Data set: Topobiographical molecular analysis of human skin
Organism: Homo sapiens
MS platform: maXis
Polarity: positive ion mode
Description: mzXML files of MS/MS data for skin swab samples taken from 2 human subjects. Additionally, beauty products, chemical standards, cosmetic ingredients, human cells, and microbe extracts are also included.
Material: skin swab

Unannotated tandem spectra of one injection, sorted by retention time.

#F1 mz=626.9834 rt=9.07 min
#m/z (Th),Relative
115.1110,25
117.0903,16
173.1525,65
231.1945,32
233.1730,20
269.7177,25
270.2199,12
272.1965,12
289.2366,12
291.2138,10
298.7406,19
327.7599,12
356.7817,15
626.9747,100

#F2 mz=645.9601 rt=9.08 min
#m/z (Th),Relative
117.0885,13
173.1547,12
289.2317,10
619.4000,8
637.4399,14
637.9364,12
638.4463,13
640.9927,26
641.4879,9
641.9538,21
642.4485,28
642.9453,11
644.1585,9
645.9508,100

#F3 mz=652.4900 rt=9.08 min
#m/z (Th),Relative
115.1072,5
117.0872,5
173.1530,6
337.1035,7
338.1052,5
640.9924,10
641.4933,8
641.9835,4
648.9319,9
649.4407,4
649.5043,100
650.0035,68
650.5074,50
652.4816,46

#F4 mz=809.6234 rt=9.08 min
#m/z (Th),Relative
115.1103,17
117.0907,14
173.1514,21
175.1293,15
214.1528,10
231.1976,15
233.1772,11
311.2131,13
606.3179,10
640.4369,18
650.0372,12
714.1301,9
760.8543,9
809.6152,100

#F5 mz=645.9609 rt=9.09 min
#m/z (Th),Relative
115.1110,28
117.0893,34
173.1516,29
233.1742,26
280.1843,33
337.1034,26
637.4330,38
637.9352,41
640.9915,44
641.4987,71
641.9509,44
642.4517,100
642.9511,29
642.9906,38

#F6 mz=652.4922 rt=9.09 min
#m/z (Th),Relative
115.1101,9
173.1530,9
231.1915,5
269.7091,4
289.2386,4
337.1017,6
626.9724,7
640.9929,14
641.4962,8
648.9276,8
649.4305,10
649.5032,100
650.0052,92
650.5053,62

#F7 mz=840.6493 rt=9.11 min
#m/z (Th),Relative
97.0632,16
175.1333,14
185.1322,11
227.1978,100
228.1990,15
283.2574,12
640.4429,21
679.4611,17
708.9484,11
790.5938,14
837.0779,12
837.9494,13
838.5568,17
840.6395,71

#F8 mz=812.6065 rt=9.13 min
#m/z (Th),Relative
115.1108,11
117.0890,12
173.1508,22
231.1901,13
233.1731,8
255.1575,6
445.3161,5
640.4458,11
640.9477,8
802.0994,8
809.6163,93
810.1182,100
810.6202,65
810.9292,6

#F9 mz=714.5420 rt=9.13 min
#m/z (Th),Relative
117.0908,11
133.0885,13
261.2282,10
377.2054,12
452.8451,11
640.4454,11
640.9426,12
641.4457,11
706.0172,12
710.9095,12
711.9102,14
712.5146,12
712.5696,11
714.5388,100

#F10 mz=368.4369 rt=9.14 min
#m/z (Th),Relative
99.1131,9
116.0850,9
185.8867,9
209.1837,9
211.1985,8
228.1298,10
268.9809,10
307.1791,9
324.3210,8
328.8277,8
349.2340,9
365.1423,8
366.1365,100

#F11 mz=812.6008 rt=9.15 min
#m/z (Th),Relative
115.1110,8
117.0892,8
173.1524,9
175.1325,5
231.1932,10
233.1726,5
269.7193,5
291.2083,4
640.4445,4
679.4561,4
809.6165,76
810.1180,100
810.6188,54
812.5920,63

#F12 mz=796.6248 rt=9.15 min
#m/z (Th),Relative
167.1471,9
227.1991,100
228.2034,24
231.1216,10
231.1927,14
269.7206,14
283.2610,9
405.3177,10
467.8389,9
530.9232,9
640.4443,17
656.9454,9
673.7661,11
791.5240,9

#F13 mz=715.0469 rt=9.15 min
#m/z (Th),Relative
117.0919,19
133.0848,26
157.1241,38
233.1647,30
293.6991,18
301.8988,19
349.2641,18
640.4540,33
684.8395,18
706.0185,24
708.4738,19
712.4189,38
713.5092,26
715.0424,100

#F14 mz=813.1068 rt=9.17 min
#m/z (Th),Relative
115.0769,5
115.1111,9
116.1143,5
117.0898,7
173.1516,20
185.1356,4
231.1938,8
233.1792,8
283.2631,4
802.0997,5
809.6124,57
810.1177,100
810.6150,64
811.1180,30

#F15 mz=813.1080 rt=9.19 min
#m/z (Th),Relative
115.1102,19
117.0885,10
173.1528,17
174.1534,5
175.1284,4
231.1923,8
233.1732,11
299.2513,4
356.7833,4
429.2816,4
809.6154,48
810.1169,100
810.6161,66
811.1180,26

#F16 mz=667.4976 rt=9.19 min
#m/z (Th),Relative
115.1112,12
117.0889,16
173.1509,17
199.1676,11
231.1924,9
255.1617,6
255.2315,9
655.9943,11
656.5002,12
657.0006,9
664.5098,100
665.0090,66
665.5135,45
667.4875,49

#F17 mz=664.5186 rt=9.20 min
#m/z (Th),Relative
115.1104,26
117.0906,37
173.1526,100
231.1968,34
233.1759,22
299.2422,19
429.2822,22
655.9954,82
656.4948,57
656.9969,65
658.4640,40
658.9732,24
662.1647,21
662.8302,20

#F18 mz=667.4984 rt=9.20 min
#m/z (Th),Relative
101.0943,5
115.1107,13
173.1521,7
233.1733,7
298.7403,7
619.4324,5
655.9946,11
656.4970,10
656.9991,7
658.4794,6
664.5092,100
664.8196,9
665.0114,64
665.5094,50

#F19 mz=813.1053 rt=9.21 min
#m/z (Th),Relative
115.1100,8
117.0909,9
173.1521,17
175.1308,5
231.1926,8
233.1742,6
601.4304,3
801.0937,4
809.6183,56
809.9116,3
810.1170,100
810.6207,55
811.1189,17
813.0984,32

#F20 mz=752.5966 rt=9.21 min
#m/z (Th),Relative
97.0987,8
115.1146,8
173.1582,8
227.1990,100
228.2040,25
237.1631,9
243.1805,8
283.2582,9
338.1000,10
365.1386,10
370.2547,9
408.0439,8
582.7549,10
752.5856,35

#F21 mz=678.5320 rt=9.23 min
#m/z (Th),Relative
115.1178,12
147.1030,9
173.1544,14
237.2243,10
283.2607,13
337.1015,38
338.1037,16
365.1329,92
366.1371,32
608.3961,9
674.9828,26
675.4870,44
675.9694,14
678.5234,100

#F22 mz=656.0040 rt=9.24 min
#m/z (Th),Relative
115.1107,34
173.1529,57
231.1905,21
233.1744,11
243.1735,11
269.7172,23
272.1911,11
289.2359,13
298.7389,23
327.7595,25
328.2600,15
356.7811,19
385.8036,19
655.9957,100

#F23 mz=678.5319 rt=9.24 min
#m/z (Th),Relative
115.1082,10
147.1045,4
173.1516,9
337.1032,10
338.1034,5
365.1335,43
366.1330,10
447.7953,5
674.9793,12
675.4811,10
675.6354,5
676.4885,11
676.9739,5
678.5234,100

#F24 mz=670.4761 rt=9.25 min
#m/z (Th),Relative
115.1107,2
173.1528,6
214.1545,3
243.1766,2
301.2202,2
371.2403,2
658.4763,3
658.9748,5
659.4758,2
666.9870,72
667.4893,100
667.9875,47
668.4869,19
670.4661,24

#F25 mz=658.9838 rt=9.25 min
#m/z (Th),Relative
115.1099,45
117.0889,22
173.1528,87
231.1943,46
233.1744,28
269.7173,29
270.2207,20
289.2362,27
298.7365,17
301.2159,19
655.9953,100
656.4996,74
657.0007,30
658.9745,41

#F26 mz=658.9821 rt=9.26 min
#m/z (Th),Relative
115.1110,26
117.0893,32
173.1521,71
231.1937,39
233.1737,22
269.7189,33
270.2205,15
289.2341,20
298.7391,20
405.3205,15
655.9924,100
656.4982,71
656.9994,28
658.9755,22

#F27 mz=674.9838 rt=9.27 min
#m/z (Th),Relative
173.1524,15
233.1813,10
283.2664,13
337.1049,17
365.1334,33
655.9971,11
667.4683,10
670.0128,14
670.5057,23
670.9644,25
671.4667,11
671.9614,12
672.4814,11
674.9745,100

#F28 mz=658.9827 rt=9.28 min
#m/z (Th),Relative
115.1106,36
117.0911,21
173.1520,100
231.1945,28
233.1736,28
269.7180,33
270.2193,16
298.7393,16
299.2440,17
327.7582,16
655.9942,87
656.4989,94
656.9993,47
658.9746,41

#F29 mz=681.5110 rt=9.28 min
#m/z (Th),Relative
115.1128,6
173.1523,10
255.2328,6
337.1041,10
365.1333,20
670.0102,6
670.5096,9
677.9507,12
678.4589,9
678.5261,100
678.9556,6
679.0262,99
679.5286,51
681.5052,34

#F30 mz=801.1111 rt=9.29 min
#m/z (Th),Relative
115.1096,27
117.0906,13
173.1520,24
175.1303,11
231.1947,35
233.1739,18
289.2378,16
298.7405,14
330.7378,15
347.2819,17
669.4623,18
669.9662,18
799.5817,13
801.0992,100

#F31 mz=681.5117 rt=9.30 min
#m/z (Th),Relative
173.1509,8
231.1880,3
337.1062,4
365.1357,16
656.4907,4
670.0111,4
670.5074,4
677.4509,4
677.9522,7
678.4503,5
678.5255,100
679.0275,87
679.5282,40
681.5058,36

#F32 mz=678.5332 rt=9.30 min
#m/z (Th),Relative
115.1112,4
117.0892,3
173.1523,6
233.1706,3
255.2311,5
337.1043,4
365.1370,11
366.1349,3
670.5213,5
674.9739,11
675.4763,18
675.9796,9
676.4783,7
678.5262,100

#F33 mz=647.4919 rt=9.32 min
#m/z (Th),Relative
115.1115,30
117.0885,35
173.1537,100
174.1537,38
175.1332,44
231.1972,41
233.1729,54
291.2130,45
337.1039,57
349.2588,22
481.3747,19
644.5081,22
644.9476,22
647.4854,34

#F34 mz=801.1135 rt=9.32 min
#m/z (Th),Relative
117.0891,33
173.1511,51
231.1936,19
233.1747,24
269.7159,30
289.2375,20
291.2171,19
347.2719,24
385.8004,19
388.2819,22
443.8442,22
669.4565,18
669.9774,20
801.1074,100

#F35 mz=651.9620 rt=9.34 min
#m/z (Th),Relative
115.1112,41
173.1516,59
175.1328,34
231.1954,59
233.1737,30
269.7184,39
270.2174,31
289.2373,28
298.7387,28
327.7578,25
337.1070,46
649.4847,100
649.9893,84
651.9617,46

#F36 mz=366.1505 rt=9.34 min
#m/z (Th),Relative
128.0599,83
129.9885,87
130.9923,79
187.1469,100
197.9800,92
214.9542,87
243.0934,100
244.1056,79

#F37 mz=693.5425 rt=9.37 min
#m/z (Th),Relative
117.0930,77
133.0848,40
173.1495,100
175.1576,42
231.1941,65
357.2794,46
582.4097,46
685.5395,49
687.0002,47
687.2817,47
690.9977,47
691.4504,86
691.5157,49
692.0172,47

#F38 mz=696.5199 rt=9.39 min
#m/z (Th),Relative
101.0956,8
231.1952,9
233.1720,10
269.7219,12
291.2125,8
301.2187,9
685.0156,10
685.5227,14
687.4930,10
693.5291,100
694.0322,88
694.1090,8
694.5334,32
694.7032,8

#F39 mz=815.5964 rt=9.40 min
#m/z (Th),Relative
115.1115,7
117.0908,5
173.1514,15
175.1292,4
214.1568,5
231.1908,6
366.1393,4
737.5029,4
811.6126,7
812.0949,91
812.5936,100
813.0954,85
813.5948,40
814.0945,8

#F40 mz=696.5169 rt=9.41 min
#m/z (Th),Relative
115.1120,5
117.0907,8
173.1531,12
175.1315,8
233.1734,5
485.3474,4
685.0072,6
685.5215,10
686.0192,8
687.4884,4
693.5311,100
694.0319,70
694.5341,40
696.5080,44

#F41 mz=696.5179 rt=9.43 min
#m/z (Th),Relative
115.1108,9
117.0897,7
173.1526,14
175.1327,4
231.1954,3
233.1740,6
298.7434,4
685.0164,9
685.5165,11
686.0207,5
693.5316,79
694.0335,100
694.5348,32
696.5107,69

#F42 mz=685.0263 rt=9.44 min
#m/z (Th),Relative
115.1114,18
117.0889,23
173.1536,36
231.1955,29
233.1768,18
269.7174,31
298.7409,24
327.7572,17
385.8013,17
405.3165,15
678.8181,13
683.1727,16
683.4895,15
685.0181,100

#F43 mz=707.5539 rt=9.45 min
#m/z (Th),Relative
117.0899,10
173.1497,7
298.7328,7
337.1106,9
365.1331,77
366.1394,12
692.6447,8
695.9789,8
703.9360,7
704.5009,30
705.4554,8
705.5013,9
705.8148,9
707.5472,100

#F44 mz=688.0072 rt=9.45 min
#m/z (Th),Relative
117.0898,32
173.1515,82
175.1298,38
203.1665,20
232.1999,20
233.1740,63
289.2361,27
301.2146,20
327.7605,29
359.7531,22
444.8388,20
685.0148,100
685.5164,85
686.0167,28

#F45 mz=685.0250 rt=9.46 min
#m/z (Th),Relative
115.1103,23
173.1518,59
174.1550,15
175.1304,15
231.1947,23
233.1715,14
243.1752,12
269.7170,26
289.2351,18
298.7404,26
299.2419,17
349.2520,12
356.7814,13
685.0170,100

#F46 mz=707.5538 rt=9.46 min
#m/z (Th),Relative
115.1099,8
117.0892,11
173.1552,10
310.1976,4
365.1337,43
366.1350,12
685.5099,6
688.1269,4
703.9926,18
704.4965,23
704.9940,13
705.4985,6
706.0027,11
707.5452,100

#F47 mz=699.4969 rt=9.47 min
#m/z (Th),Relative
115.1098,4
117.0893,2
173.1517,5
214.1526,3
272.1931,2
369.2605,3
371.2352,3
429.2862,2
687.4962,3
696.0085,63
696.5110,100
697.0131,64
697.5121,20
699.4890,26

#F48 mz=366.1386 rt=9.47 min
#m/z (Th),Relative
133.1009,6
135.9997,7
141.1153,7
192.9352,7
243.0933,7
366.1371,100

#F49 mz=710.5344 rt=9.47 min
#m/z (Th),Relative
173.1544,10
174.1566,6
175.1314,6
365.1357,36
366.1383,13
495.2519,6
685.5165,6
706.9727,8
707.4808,12
707.5460,89
708.0464,100
708.4612,6
708.5500,40
710.5251,39

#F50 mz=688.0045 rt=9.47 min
#m/z (Th),Relative
115.1109,34
117.0891,29
173.1517,87
231.1948,42
233.1724,29
269.7148,34
270.2193,20
272.1940,22
289.2374,26
298.7415,35
685.0174,100
685.5188,97
686.0168,47
687.9946,33

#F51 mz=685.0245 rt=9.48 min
#m/z (Th),Relative
115.1110,14
117.0905,11
173.1523,40
231.1959,15
233.1727,22
269.7181,22
289.2358,15
291.2142,7
298.7415,9
299.7424,7
327.7603,12
356.7778,11
683.1755,9
685.0189,100

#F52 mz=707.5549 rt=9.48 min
#m/z (Th),Relative
115.1113,8
173.1526,6
227.1980,3
365.1337,32
366.1363,8
584.8932,3
699.5341,3
703.9969,13
704.5008,28
704.9945,12
705.4951,13
705.7461,3
706.0018,4
707.5468,100

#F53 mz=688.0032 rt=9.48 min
#m/z (Th),Relative
115.1110,33
117.0893,19
173.1523,62
231.1936,36
233.1738,35
269.7175,30
272.1966,23
291.2163,20
298.7394,26
327.7590,26
685.0153,100
685.5182,91
686.0181,49
687.9944,37

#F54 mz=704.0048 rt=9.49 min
#m/z (Th),Relative
115.1112,19
117.0896,13
173.1515,15
365.1347,61
695.1929,10
699.0366,13
699.9943,27
700.4924,17
700.5395,12
700.8641,13
700.9948,13
701.2012,15
701.5004,13
703.9949,100

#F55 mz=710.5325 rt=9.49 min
#m/z (Th),Relative
173.1538,5
365.1360,17
366.1406,6
699.0338,4
700.0386,3
706.4826,5
706.8455,3
706.9649,11
707.4706,8
707.5463,85
707.8474,5
707.9869,3
708.0486,100
708.5480,50

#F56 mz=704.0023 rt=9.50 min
#m/z (Th),Relative
115.1105,11
117.0886,11
173.1541,10
365.1353,50
366.1332,11
695.4902,9
699.0319,12
699.9897,29
700.4946,10
700.8546,9
700.9910,14
701.5396,9
702.1804,10
703.9963,100

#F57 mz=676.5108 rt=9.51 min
#m/z (Th),Relative
115.1106,39
117.0892,22
173.1527,100
175.1301,41
231.1924,46
233.1727,35
283.2631,16
290.2336,18
337.1005,33
338.1042,28
349.2618,20
365.1341,94
366.1411,43
674.4942,20

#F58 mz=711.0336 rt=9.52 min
#m/z (Th),Relative
115.1091,7
117.0906,6
173.1523,6
365.1351,19
366.1345,6
699.0312,8
699.5288,10
706.4811,6
706.9826,6
707.5464,70
707.9752,12
708.0458,100
708.5450,72
709.0492,26

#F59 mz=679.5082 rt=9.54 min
#m/z (Th),Relative
115.1158,26
117.0899,24
173.1504,80
175.1300,50
203.1595,33
233.1728,61
291.2158,29
337.1048,63
338.1031,24
349.2735,24
365.1343,100
366.1394,31
677.5224,35
679.5150,52

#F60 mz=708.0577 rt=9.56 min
#m/z (Th),Relative
115.1114,6
173.1505,10
365.1350,34
366.1398,8
367.1403,5
685.5110,6
703.9971,9
704.4992,22
704.6000,5
704.9959,7
705.5003,8
705.6010,7
706.4741,23
708.0507,100

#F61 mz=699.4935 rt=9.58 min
#m/z (Th),Relative
115.1103,23
173.1524,47
185.1336,21
214.1543,80
233.1743,19
243.1756,60
272.1951,29
301.2172,21
301.7183,19
696.0088,70
696.5104,100
697.0140,83
697.5146,29
699.4910,35

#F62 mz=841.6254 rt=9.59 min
#m/z (Th),Relative
115.1102,19
117.0902,13
173.1538,15
175.1320,10
231.1943,7
233.1726,13
830.1296,11
838.6351,84
838.9460,15
839.1378,100
839.2708,9
839.6373,60
839.9129,10
841.6171,53

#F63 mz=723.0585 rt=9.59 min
#m/z (Th),Relative
117.0898,20
365.1314,19
487.3086,22
545.3729,21
714.0346,20
714.5522,19
720.2120,40
720.5483,48
720.7833,22
720.8914,21
721.2023,20
721.3217,32
721.5306,74
723.0532,100

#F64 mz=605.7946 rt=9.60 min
#m/z (Th),Relative
115.1099,41
117.0892,47
175.1307,31
227.2001,41
241.2006,33
598.1208,41
598.4532,42
598.7766,100
599.7698,42
600.1075,52
600.4401,39
600.7675,36
603.7866,76
604.1302,64

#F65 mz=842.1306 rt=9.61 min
#m/z (Th),Relative
115.1110,15
116.1137,7
117.0879,7
173.1532,14
174.1555,11
175.1286,8
214.1561,7
233.1742,12
234.1790,7
838.6342,75
838.9574,9
839.1355,100
839.6366,75
840.1440,32

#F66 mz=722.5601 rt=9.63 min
#m/z (Th),Relative
115.1096,4
117.0886,8
173.1523,12
175.1313,7
233.1716,5
283.2610,4
714.0447,4
714.5408,7
719.8802,5
720.2139,9
720.5491,5
720.8749,4
721.0158,4
722.5508,100

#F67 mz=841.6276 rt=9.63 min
#m/z (Th),Relative
108.0837,5
115.1103,12
117.0905,10
173.1527,14
175.1321,9
231.1925,12
276.7940,8
289.2345,7
291.2126,5
837.6072,6
838.6339,81
838.9484,6
839.1378,100
839.6398,49

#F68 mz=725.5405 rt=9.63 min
#m/z (Th),Relative
115.1110,9
117.0901,4
160.1431,4
173.1516,11
233.1737,7
714.0335,6
714.5421,5
716.5131,4
722.3195,6
722.5525,71
722.8819,4
723.0520,100
723.5536,38
725.5316,52

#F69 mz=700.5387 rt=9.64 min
#m/z (Th),Relative
173.1532,17
214.1530,8
247.0526,8
283.2694,8
291.2181,9
300.2978,9
317.9060,8
696.5132,16
696.8789,8
697.0115,36
697.5165,26
698.0103,15
698.4846,82
698.9862,100

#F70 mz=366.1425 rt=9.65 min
#m/z (Th),Relative
106.0634,63
107.0834,67
243.0965,100
347.2970,63

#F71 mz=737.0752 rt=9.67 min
#m/z (Th),Relative
115.1109,28
137.1078,15
173.1512,17
247.9284,36
269.2594,16
331.7220,15
564.3763,16
733.5186,42
734.0049,36
734.0521,26
734.5108,18
735.0450,29
735.4962,31
737.0667,100

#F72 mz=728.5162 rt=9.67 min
#m/z (Th),Relative
115.1098,3
117.0903,3
173.1523,7
214.1557,2
231.1971,4
679.4600,2
680.4653,2
717.5198,3
724.5505,2
725.0297,45
725.5310,100
726.0313,76
726.5336,23
728.5074,22

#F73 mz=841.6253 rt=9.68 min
#m/z (Th),Relative
115.1119,6
117.0914,6
173.1523,13
175.1318,6
231.1966,7
233.1763,5
289.2350,3
327.7641,3
837.6209,2
838.6343,100
838.9430,7
839.1359,91
839.6387,73
841.6140,74

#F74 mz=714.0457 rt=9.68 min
#m/z (Th),Relative
115.1098,53
117.0893,41
173.1526,100
174.1568,26
231.1935,38
232.1930,30
233.1724,34
269.7199,41
289.2343,46
298.7361,40
330.2345,30
365.7887,28
385.7958,26
463.3665,27

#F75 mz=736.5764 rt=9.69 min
#m/z (Th),Relative
137.1055,8
173.1512,9
232.1949,9
233.1744,10
309.2736,8
725.0165,7
729.0585,8
733.0150,15
733.5159,23
734.0233,21
734.5150,10
734.6953,6
735.0253,10
736.5660,100

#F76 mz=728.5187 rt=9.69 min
#m/z (Th),Relative
115.1099,5
117.0900,4
173.1522,6
214.1541,3
231.1957,3
429.2790,3
716.5234,3
717.5118,3
724.5544,4
725.0289,81
725.5302,100
726.0325,65
726.5336,24
728.5091,24

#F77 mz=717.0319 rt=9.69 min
#m/z (Th),Relative
115.1103,20
117.0896,13
173.1522,43
174.1568,12
175.1320,14
231.1932,25
233.1695,20
289.2372,21
298.7422,25
356.7825,17
386.3053,15
714.0332,100
714.5394,55
715.0441,37

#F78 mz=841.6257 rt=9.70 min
#m/z (Th),Relative
115.1108,8
117.0898,4
173.1527,10
175.1319,3
231.1935,6
233.1714,4
289.2354,3
830.6160,4
831.1246,3
838.6366,79
839.1384,100
839.2856,3
839.6367,57
841.6152,64

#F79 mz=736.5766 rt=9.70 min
#m/z (Th),Relative
108.0816,4
115.1116,5
117.0905,5
173.1516,8
524.4924,4
649.4249,4
732.0245,3
733.0145,20
733.5192,22
733.6392,4
734.0167,18
734.5233,11
735.0222,4
736.5656,100

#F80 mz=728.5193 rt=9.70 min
#m/z (Th),Relative
115.1111,6
117.0891,2
173.1529,6
214.1535,3
243.1755,3
272.1972,2
429.2798,2
716.5142,3
717.0147,3
725.0294,75
725.5321,100
726.0342,62
726.5352,22
728.5107,24

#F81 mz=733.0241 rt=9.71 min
#m/z (Th),Relative
117.0908,12
173.1535,11
231.1953,14
297.2909,9
309.2727,20
310.2848,13
510.8408,9
605.7119,9
729.0043,44
729.5132,23
730.0035,11
730.5300,12
731.1993,16
733.0153,100

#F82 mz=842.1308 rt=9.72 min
#m/z (Th),Relative
115.1108,8
117.0896,5
173.1534,14
175.1314,4
231.1926,6
233.1718,6
269.7171,3
830.6248,3
838.6378,93
839.1375,100
839.2927,4
839.6404,60
840.1451,25
840.2641,4

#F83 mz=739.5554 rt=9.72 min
#m/z (Th),Relative
173.1522,9
175.1298,13
269.2433,10
561.8622,5
714.0397,10
735.4867,8
735.5756,6
735.9896,12
736.0597,6
736.5121,13
736.5653,100
736.9981,15
737.0671,99
737.5706,62

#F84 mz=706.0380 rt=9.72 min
#m/z (Th),Relative
115.1085,18
117.0899,31
173.1518,32
175.1339,23
231.1923,18
233.1735,13
311.2980,13
365.1350,100
366.1387,14
702.5115,16
702.8629,14
702.9890,16
703.1899,19
703.5037,16

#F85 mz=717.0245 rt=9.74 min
#m/z (Th),Relative
115.1102,26
117.0911,20
173.1533,86
231.1926,39
233.1723,18
269.7179,21
270.2173,11
289.2383,11
298.7397,20
327.7598,20
714.0399,100
714.5393,89
715.0380,54
717.0178,29

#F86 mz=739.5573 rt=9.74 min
#m/z (Th),Relative
117.0943,6
173.1562,11
405.3260,5
714.5410,5
728.0726,6
735.4901,7
735.9940,11
736.2402,6
736.4987,13
736.5653,94
736.9926,11
737.0692,100
737.5686,54
739.5475,43

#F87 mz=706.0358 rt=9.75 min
#m/z (Th),Relative
115.0721,9
115.1100,12
117.0887,21
173.1539,20
174.1567,10
175.1305,17
231.1975,14
232.1956,9
233.1732,18
365.1330,100
366.1398,22
631.7537,11
702.8588,14
703.5269,16

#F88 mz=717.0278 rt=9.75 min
#m/z (Th),Relative
115.1102,26
117.0907,19
173.1521,65
174.1554,12
231.1936,18
233.1731,16
269.7184,11
298.7401,19
327.7572,16
385.8047,10
714.0385,100
714.5386,98
715.0377,39
717.0174,31

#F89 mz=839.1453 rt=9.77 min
#m/z (Th),Relative
115.0747,2
115.1107,5
117.0897,8
157.1265,3
173.1515,14
175.1322,4
231.1938,6
233.1720,5
289.2350,2
482.3572,2
830.1252,2
836.6218,3
837.6144,2
839.1394,100

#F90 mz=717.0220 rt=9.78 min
#m/z (Th),Relative
115.1114,19
117.0900,16
173.1522,76
175.1323,18
231.1958,22
232.1979,13
233.1779,22
269.7213,25
289.2347,17
298.7377,14
714.0406,72
714.5424,100
715.0438,35
717.0134,26

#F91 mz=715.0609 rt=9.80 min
#m/z (Th),Relative
115.1135,27
159.1334,26
173.1513,100
231.1929,56
233.1747,37
243.1682,22
289.2345,31
298.7422,22
327.7616,37
328.2639,23
330.2324,20
348.2879,24
356.7777,25
414.8237,34

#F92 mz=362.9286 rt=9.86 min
#m/z (Th),Relative
105.0327,32
107.9659,16
158.9669,33
163.0730,100
226.9516,19
294.9319,16

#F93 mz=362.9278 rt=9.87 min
#m/z (Th),Relative
147.0669,59
158.9610,100
163.0739,91
164.0768,53
165.0817,71
197.1163,56
219.8670,56
